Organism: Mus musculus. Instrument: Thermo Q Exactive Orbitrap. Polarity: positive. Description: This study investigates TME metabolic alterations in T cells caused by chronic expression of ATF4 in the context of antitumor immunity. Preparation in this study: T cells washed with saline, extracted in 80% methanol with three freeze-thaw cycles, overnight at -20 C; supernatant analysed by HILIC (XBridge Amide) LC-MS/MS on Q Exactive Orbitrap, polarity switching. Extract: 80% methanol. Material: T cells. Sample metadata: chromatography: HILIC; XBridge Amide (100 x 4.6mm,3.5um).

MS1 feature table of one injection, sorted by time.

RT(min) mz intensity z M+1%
25.29 95.0645 1.8e4 - -
25.32 130.1055 2.2e4 - -
25.32 162.1024 1.9e4 - -
25.34 421.3164 1.6e5 - -
25.34 376.2580 1.1e5 - -
25.34 407.3007 7.7e4 - -
25.34 449.3475 6.9e4 - -
25.34 768.5351 5.6e4 - -
25.34 760.5804 2.8e4 - -
25.34 284.3306 2.7e4 - -
25.35 132.0963 3.2e4 - -
25.35 124.0821 2.4e4 - -
25.36 208.1441 1.7e4 - -
25.36 161.0707 1.7e4 - -
25.37 83.0687 7.4e4 - -
25.37 180.1492 2.2e4 - -
25.40 96.0636 3.6e5 - -
25.40 209.1111 2.5e4 - -
25.40 202.1074 1.6e4 - -
25.41 139.0976 2.4e4 - -
25.42 132.1207 1.9e4 - -
25.42 86.0235 1.6e4 - -
25.42 164.0816 1.6e4 - -
25.43 69.0448 4.0e5 - -
25.43 155.1288 1.9e4 - -
25.44 84.0573 2.9e5 - -
25.44 447.3459 2.0e4 - -
25.45 376.2578 9.2e4 - -
25.45 202.1798 8.1e4 - -
25.45 83.0689 6.7e4 - -
25.46 132.1064 4.8e4 - -
25.47 95.0571 5.6e4 - -
25.48 132.0966 4.3e4 - -
25.49 142.0973 1.9e4 - -
25.50 376.2579 1.7e5 - -
25.50 421.3165 1.3e5 - -
25.50 407.3008 4.9e4 - -
25.50 212.1754 2.0e4 - -
25.50 124.0928 1.6e4 - -
25.50 192.1128 1.6e4 - -
25.52 124.0830 3.9e4 - -
25.53 84.0573 3.1e5 - -
25.55 170.1173 1.7e4 - -
25.56 81.0472 7.9e4 - -
25.56 83.0682 7.4e4 - -
25.56 83.0514 5.5e4 - -
25.56 215.1382 1.9e4 - -
25.57 69.0448 3.4e5 - -
25.58 203.1538 1.7e4 - -
25.58 139.0944 1.6e4 - -
25.58 164.1180 1.6e4 - -
25.59 228.1702 1.9e4 - -
25.60 227.1750 6.7e4 - -
25.60 188.1642 2.4e4 - -
25.60 203.1175 1.9e4 - -
25.60 191.1005 1.6e4 - -
25.61 376.2581 1.7e5 - -
25.61 421.3164 1.0e5 - -
25.61 768.5349 9.8e4 - -
25.61 407.3004 6.1e4 - -
25.61 132.0965 4.4e4 - -
25.61 124.0829 3.8e4 - -
25.61 124.0822 3.8e4 - -
25.61 145.0758 1.6e4 - -
25.61 162.0759 1.6e4 - -
25.62 95.0570 5.3e4 - -
25.62 172.1077 1.7e4 - -
25.63 132.1206 1.8e4 - -
25.64 208.1441 1.7e4 - -
25.65 186.1485 1.8e4 - -
25.66 83.0808 4.2e4 - -
25.66 186.8279 1.6e4 - -
25.67 83.0524 6.7e4 - -
25.67 124.0823 3.8e4 - -
25.67 300.2009 1.9e4 - -
25.68 74.0600 4.7e5 - -
25.68 83.0687 8.3e4 - -
25.69 96.0636 4.0e5 - -
25.69 69.0448 3.1e5 - -
25.69 175.1227 1.7e4 - -
25.69 221.1644 1.7e4 - -
25.69 230.1300 1.6e4 - -
25.70 83.0514 1.0e5 - -
25.70 83.0697 4.4e4 - -
25.70 207.1489 1.6e4 - -
25.70 149.1071 1.6e4 - -
25.72 83.1400 1.8e4 - -
25.75 90.0912 4.1e5 - -
25.77 393.2852 4.5e5 - -
25.77 132.0969 5.2e4 - -
25.77 132.1085 2.2e4 - -
25.77 438.3780 1.8e4 - -
25.77 186.1485 1.8e4 - -
25.77 124.0936 1.7e4 - -
25.77 139.1058 1.6e4 - -
25.78 81.0424 7.0e4 - -
25.79 83.0517 1.1e5 - -
25.79 83.0400 3.8e4 - -
25.79 81.0363 3.0e4 - -
25.79 132.1206 1.6e4 - -
25.80 83.0690 7.5e4 - -
25.80 225.1341 2.1e4 - -
25.82 95.0657 1.6e4 - -
25.84 83.0514 9.6e4 - -
25.84 132.1207 1.6e4 - -
25.84 202.1077 1.6e4 - -
25.85 376.2580 7.6e4 - -
25.85 421.3166 5.2e4 - -
25.87 187.1074 1.6e4 - -
25.88 82.0525 3.5e5 - -
25.88 132.0969 5.3e4 - -
25.89 105.1102 5.7e4 - -
25.89 121.0589 1.7e4 - -
25.91 139.0970 1.9e4 - -
25.93 233.2007 2.4e4 - -
25.93 203.1539 1.7e4 - -
25.95 83.0688 7.7e4 - -
25.96 82.0481 4.7e5 - -
